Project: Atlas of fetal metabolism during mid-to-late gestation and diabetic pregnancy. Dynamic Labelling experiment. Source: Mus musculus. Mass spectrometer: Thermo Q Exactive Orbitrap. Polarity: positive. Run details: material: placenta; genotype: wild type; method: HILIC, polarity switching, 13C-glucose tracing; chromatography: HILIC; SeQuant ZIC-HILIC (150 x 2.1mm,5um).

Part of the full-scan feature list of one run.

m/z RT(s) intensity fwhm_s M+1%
194.1173 634 4.9e4 159 -
70.5705 634 4.5e4 13 -
205.1295 634 4.2e4 13 -
228.1953 634 3.8e4 473 -
502.0010 634 3.1e4 13 -
506.9570 634 2.9e4 20 -
126.0913 634 2.7e4 123 -
154.0860 634 2.7e4 97 -
234.1845 634 2.2e4 371 -
212.1114 634 1.9e4 30 -
188.1754 634 1.4e4 55 -
637.1140 634 1.4e4 13 -
153.1021 634 1.3e4 37 -
172.0965 634 1.2e4 166 -
147.0802 634 1.0e4 143 -
239.1482 634 9.7e3 73 -
244.1325 634 9.1e3 34 -
84.0811 634 9.0e3 34 -
89.0795 634 8.5e3 774 -
231.1336 634 8.4e3 60 -
294.2056 634 8.1e3 384 -
215.1638 634 8.0e3 34 -
139.1228 634 7.2e3 159 -
121.0761 634 7.1e3 37 -
172.1098 634 7.0e3 30 -
271.1428 634 6.4e3 27 -
140.0704 634 6.4e3 134 -
657.1215 637 1.0e5 17 29
130.0861 637 1.0e5 13 -
245.0763 637 1.0e5 13 -
249.0711 637 4.8e4 13 -
175.1439 637 4.1e4 17 -
278.5719 637 3.6e4 13 -
679.1036 637 3.3e4 17 -
388.1885 637 2.2e4 24 -
220.1325 637 2.0e4 423 -
790.8786 637 1.3e4 20 -
856.5352 637 1.3e4 30 -
410.5680 637 1.2e4 13 -
144.9928 637 1.2e4 84 -
382.1997 637 1.1e4 34 -
314.1461 637 1.1e4 149 -
120.0477 637 1.0e4 156 -
124.1121 637 7.8e3 395 -
171.1203 637 6.2e3 149 -
332.1845 637 6.1e3 66 -
445.1638 641 2.3e4 27 -
144.1381 641 1.3e4 17 -
259.0208 641 1.1e4 13 -
112.1175 641 8.6e3 111 -
176.0917 641 6.1e3 91 -
168.1381 641 5.6e3 40 -
128.9534 644 1.0e5 20 -
338.0296 644 8.9e4 17 -
142.9479 644 5.5e4 165 -
466.0125 644 4.8e4 24 -
360.0114 644 3.4e4 13 -
487.9939 644 2.1e4 13 -
388.1084 644 9.9e3 17 -
214.6466 647 3.4e4 20 -
151.6254 647 2.3e4 17 -
112.1085 647 1.7e4 91 -
402.2257 647 1.3e4 17 -
173.1283 647 8.8e3 23 -
124.9375 647 8.2e3 108 -
138.0911 647 5.2e3 86 -
89.0714 647 4.6e3 73 -
314.3046 647 4.4e3 40 -
400.1441 651 3.0e4 14 -
190.1072 651 2.5e4 248 -
369.2486 651 2.2e4 23 -
664.1354 651 2.1e4 14 -
185.1284 651 1.8e4 20 -
505.9724 651 1.4e4 13 -
89.1077 651 9.6e3 23 -
189.1233 651 8.4e3 75 -
221.1489 651 5.1e3 14 -
210.1852 651 4.5e3 63 -
155.0798 651 4.4e3 17 -
95.0607 654 1.3e5 13 -
230.9899 654 4.6e4 13 -
258.9796 654 3.6e4 13 -
483.9906 654 3.1e4 13 -
252.9715 654 2.4e4 13 -
261.1205 654 2.1e4 73 -
70.0658 654 1.4e4 20 -
404.1740 654 1.3e4 23 -
344.1841 654 1.2e4 16 -
356.9561 654 1.2e4 10 -
280.9612 654 9.4e3 16 -
81.0452 654 4.9e3 53 -
628.0649 657 8.4e4 13 -
357.2487 657 5.9e4 20 18
179.1282 657 4.7e4 20 18
650.0468 657 4.6e4 13 -
775.2098 657 2.5e4 20 -
163.1075 657 2.2e4 20 -
445.0341 657 1.5e4 37 -
100.0396 657 8.6e3 211 -
216.0658 657 6.2e3 102 -
203.1066 657 6.1e3 107 -
370.2325 657 6.1e3 107 -
151.0865 657 5.3e3 29 -
220.1814 657 3.7e3 36 -
126.0219 661 1.1e5 13 -
148.0602 661 1.1e5 13 -
146.1174 661 3.5e4 13 -
137.0456 661 3.4e4 10 -
198.1234 661 2.8e4 13 -
158.1174 661 2.7e4 13 -
84.0449 661 2.4e4 30 -
280.2629 661 1.7e4 13 -
105.0742 661 1.2e4 221 -
101.0712 661 9.4e3 33 -
202.6468 661 6.8e3 13 -
92.0710 661 5.7e3 92 -
157.0858 661 5.2e3 59 -
120.9661 661 5.1e3 76 -
227.2003 661 4.1e3 23 -
322.9918 664 7.0e4 19 -
341.0025 664 2.0e4 19 -
119.0855 664 7.0e3 26 -
360.0676 664 6.7e3 13 -
263.0819 664 4.8e3 16 -
185.1171 664 4.7e3 46 -
362.9841 667 3.7e4 19 -
384.9659 667 1.6e4 23 -
383.2014 667 1.1e4 13 -
406.9476 667 8.7e3 16 -
100.0872 667 8.0e3 96 -
247.1645 667 4.4e3 13 -
262.9062 667 4.4e3 33 -
144.1017 670 1.3e5 26 7
161.1205 670 1.8e4 13 -
161.1341 670 1.4e4 16 -
354.0347 670 1.0e4 118 -
140.9588 670 6.5e3 46 -
266.9658 670 3.9e3 36 -
372.2152 674 1.0e5 16 16
328.0740 674 5.7e4 13 -
84.0813 674 4.3e4 16 -
183.1100 674 4.2e4 16 -
98.0967 674 4.0e4 23 -
116.1071 674 3.0e4 20 -
306.0922 674 2.5e4 13 -
162.1253 674 2.2e4 16 -
143.1177 674 2.1e4 16 -
112.0759 674 1.1e4 43 -
894.1321 674 1.0e4 20 -
79.0238 674 7.5e3 40 -
302.9163 674 7.4e3 63 -
244.1325 674 4.4e3 43 -
170.0809 674 3.8e3 26 -
161.1215 677 2.4e4 16 -
205.0920 677 2.1e4 16 -
277.1565 677 5.4e3 23 -
170.1286 677 5.1e3 33 -
197.1280 677 4.1e3 49 -
742.1997 680 4.7e4 13 -
164.9298 680 4.3e4 72 -
371.6035 680 4.2e4 13 -
218.1495 680 1.4e4 20 -
400.8857 680 6.8e3 40 -
322.9092 680 6.7e3 43 -
240.1223 680 3.6e3 26 -
95.0607 683 1.3e5 49 -
109.1014 683 6.0e4 288 -
255.0968 683 3.9e4 23 10
405.1985 683 3.2e4 76 22
209.0684 683 2.0e4 49 -
617.1044 683 1.3e4 23 -
186.9116 683 1.3e4 49 -
203.1500 683 1.1e4 16 -
351.9363 683 9.5e3 49 -
234.9170 683 8.7e3 63 -
318.9379 683 8.3e3 63 -
180.9037 683 8.0e3 66 -
246.9211 683 7.6e3 63 -
102.1280 683 7.0e3 59 -
303.9022 683 7.0e3 33 -
375.9361 683 6.4e3 49 -
200.1643 683 6.3e3 36 -
335.1565 683 5.7e3 39 -
380.8932 683 5.6e3 63 -
324.8980 683 5.3e3 36 -
175.1477 683 5.1e3 33 -
226.9040 683 5.1e3 36 -
124.0870 683 5.0e3 66 -
168.1381 683 4.3e3 26 -
395.9184 683 4.2e3 43 -
141.0656 683 3.8e3 39 -
298.9016 683 3.4e3 23 -
391.9595 687 8.9e3 69 -
124.0586 687 8.1e3 30 -
153.0656 687 5.5e3 56 -
536.1635 687 4.2e3 30 -
234.1331 690 7.8e4 20 11
215.1386 690 7.3e4 20 -
523.9966 690 6.0e4 17 -
198.1123 690 4.6e4 20 -
131.1178 690 3.7e4 20 -
144.9272 690 3.5e4 56 -
545.9785 690 2.7e4 17 -
462.2466 690 2.7e4 20 -
355.1328 690 1.7e4 20 -
273.1414 690 1.6e4 20 -
216.1223 690 1.4e4 20 -
252.1568 690 1.2e4 20 -
567.9603 690 1.1e4 17 -
319.1605 690 1.0e4 26 -
242.9067 690 1.0e4 66 -
329.1363 690 7.7e3 20 -
160.1078 690 6.4e3 20 -
263.0819 690 6.4e3 248 -
402.8750 690 5.4e3 39 -
421.1720 690 5.3e3 69 -
266.9140 690 5.2e3 36 -
452.8791 690 4.8e3 43 -
155.1176 690 3.8e3 20 -
79.0240 693 8.2e3 52 -
218.9359 693 6.9e3 39 -
300.9273 693 5.6e3 43 -
344.8910 693 4.2e3 17 -
274.9094 693 4.0e3 23 -
193.0944 697 7.4e4 56 8
278.9022 697 8.2e3 56 -
168.9458 697 8.2e3 63 -
378.8996 697 4.6e3 30 -
197.1533 697 3.9e3 30 -
413.2118 700 4.7e4 20 17
250.0376 700 2.9e4 20 -
341.0024 700 2.8e4 13 -
112.1082 700 1.5e4 148 -
272.0191 700 1.4e4 13 -
316.1873 700 8.2e3 99 -
297.9595 700 5.6e3 59 -
405.0082 703 3.2e4 13 -
119.0855 703 8.3e3 36 -
169.1220 703 5.0e3 66 -
260.1711 707 2.6e4 16 -
369.1230 707 1.6e4 16 -
459.6157 707 1.4e4 13 -
536.2465 707 1.2e4 13 -
136.0755 707 7.6e3 222 -
347.1416 710 8.5e4 20 12
487.2121 710 5.4e4 16 25
147.1176 710 3.3e4 23 -
320.2173 710 3.0e4 26 -
204.1339 710 1.6e4 16 -
247.1778 710 1.6e4 13 -
216.6316 710 9.8e3 16 -
363.1149 710 9.0e3 13 -
196.0802 710 8.4e3 69 -
80.0500 710 6.7e3 505 -
275.2070 710 6.5e3 23 -
118.0891 710 5.7e3 62 -
169.1334 710 5.4e3 231 -
212.1177 710 5.2e3 23 -
225.1230 710 4.5e3 33 -
88.0761 713 1.1e5 26 -
575.2643 713 6.9e4 20 27
212.1052 713 6.8e4 86 -
155.1064 713 5.6e4 714 11
112.0759 713 5.3e4 20 -
499.0786 713 4.9e4 13 -
231.0686 713 4.7e4 26 -
293.2174 713 4.4e4 16 -
191.1023 713 3.7e4 16 -
402.1635 713 3.6e4 16 -
521.0602 713 2.7e4 13 -
509.1943 713 2.2e4 20 -
131.0832 713 2.0e4 13 -
152.0681 713 1.4e4 20 -
123.5943 713 1.4e4 13 -
289.0528 713 1.4e4 20 -
433.3297 713 1.0e4 92 -
375.1370 713 1.0e4 13 -
369.0553 713 9.9e3 13 -
170.0919 713 7.8e3 13 -
469.0142 713 7.6e3 13 -
431.0107 713 6.7e3 13 -
121.1012 713 6.6e3 301 -
351.0450 713 6.3e3 13 -
135.0763 713 6.0e3 356 -
183.1378 713 5.8e3 33 -
206.0666 713 5.7e3 26 -
242.1575 713 5.7e3 53 -
416.0267 713 5.5e3 39 -
125.0597 713 5.4e3 278 -
214.1794 713 4.7e3 26 -
194.1366 713 4.3e3 29 -
359.1631 716 9.3e4 16 -
148.1097 716 7.5e4 20 -
147.1077 716 7.3e4 13 -
147.1066 716 6.9e4 20 -
185.0684 716 5.0e4 16 -
130.0809 716 4.4e4 13 -
423.1817 716 4.4e4 23 -
101.1076 716 4.3e4 20 -
207.0503 716 4.3e4 20 -
527.2504 716 3.5e4 13 -
174.1235 716 3.4e4 17 -
363.0457 716 2.7e4 26 -
714.6410 716 2.4e4 20 -
315.1996 716 2.2e4 13 -
311.0346 716 2.1e4 20 -
128.0705 716 1.8e4 152 -
385.0275 716 1.7e4 23 -
399.1556 716 1.5e4 16 -
273.0678 716 1.4e4 20 -
112.1090 716 1.4e4 79 -
173.1090 716 1.3e4 10 -
111.0919 716 1.3e4 26 -
225.0898 716 1.2e4 20 -
247.0425 716 1.0e4 20 -
285.0687 716 9.9e3 17 -
212.0750 716 8.8e3 23 -
584.1141 716 7.7e3 13 -
85.0652 716 7.1e3 20 -
481.0147 716 6.6e3 29 -
207.0919 716 6.3e3 13 -
462.1449 716 6.2e3 46 -
389.0116 716 4.9e3 20 -
194.0794 716 4.9e3 29 -
97.0400 716 4.1e3 36 -
502.9965 720 9.0e3 23 -
123.0665 720 4.8e3 69 -
132.0766 723 9.3e4 13 -
258.1094 723 3.5e4 13 -
714.7258 723 1.2e4 39 -
297.0402 723 9.6e3 36 -
157.0856 723 5.7e3 26 -
737.3164 726 3.1e4 17 36
119.0853 726 8.4e3 32 -
613.1566 726 4.8e3 29 -
112.1163 729 1.6e4 179 -
118.0685 729 5.2e3 36 -
146.1650 733 8.3e3 118 -
228.1227 733 7.5e3 166 -
156.1382 733 5.6e3 162 -
332.1846 733 5.4e3 33 -
70.0638 733 5.0e3 23 -
89.0713 733 4.9e3 195 -
129.0909 733 4.5e3 19 -
176.9610 733 3.7e3 13 -
120.1019 736 1.1e5 39 -
175.1064 736 2.7e4 19 -
150.1123 736 6.4e3 777 -
144.1380 736 3.6e3 16 -
219.0822 739 9.1e4 16 -
157.1082 739 5.8e4 23 -
179.0897 739 3.9e4 16 -
253.0958 739 2.1e4 23 -
219.1084 739 2.1e4 16 -
213.0743 739 1.9e4 16 -
131.1290 739 1.5e4 13 -
155.0701 739 1.1e4 39 -
87.0788 739 8.0e3 13 -
354.2091 739 7.5e3 89 -
154.1224 739 6.3e3 241 -
155.9901 739 6.3e3 152 -
206.0890 739 5.8e3 39 -
227.1021 739 5.4e3 198 -
153.0656 739 5.0e3 142 -
182.1173 739 5.0e3 23 -
164.9201 739 4.9e3 79 -
709.9317 739 4.8e3 23 -
168.1382 739 4.2e3 195 -
95.0607 742 1.2e5 13 -
175.1086 742 5.2e4 23 -
175.1312 742 2.7e4 26 -
114.1026 742 2.5e4 23 -
175.1434 742 1.9e4 13 -
212.0801 742 1.8e4 23 -
391.0513 742 1.1e4 13 -
391.9594 742 1.1e4 136 -
222.1122 742 1.1e4 835 -
131.1623 742 7.5e3 239 -
180.9037 742 7.0e3 159 -
246.9211 742 6.5e3 82 -
140.0816 742 5.8e3 19 -
87.0557 742 4.5e3 146 -
105.0701 742 4.3e3 33 -
96.0447 742 3.9e3 19 -
161.0959 746 1.8e4 368 -
175.0939 746 1.4e4 19 -
169.1220 746 6.5e3 146 -
381.8793 746 4.9e3 23 -
158.0961 746 4.8e3 109 -
137.0247 746 4.3e3 69 -
120.1019 749 1.2e5 13 -
109.1014 749 5.6e4 36 -
144.6049 749 7.9e3 16 -
151.0500 749 7.2e3 273 -
128.0818 749 7.0e3 770 -
135.1167 749 5.7e3 33 -
308.2169 749 5.6e3 52 -
133.1010 749 5.4e3 26 -
81.0452 749 4.7e3 189 -
155.1177 749 4.6e3 73 -
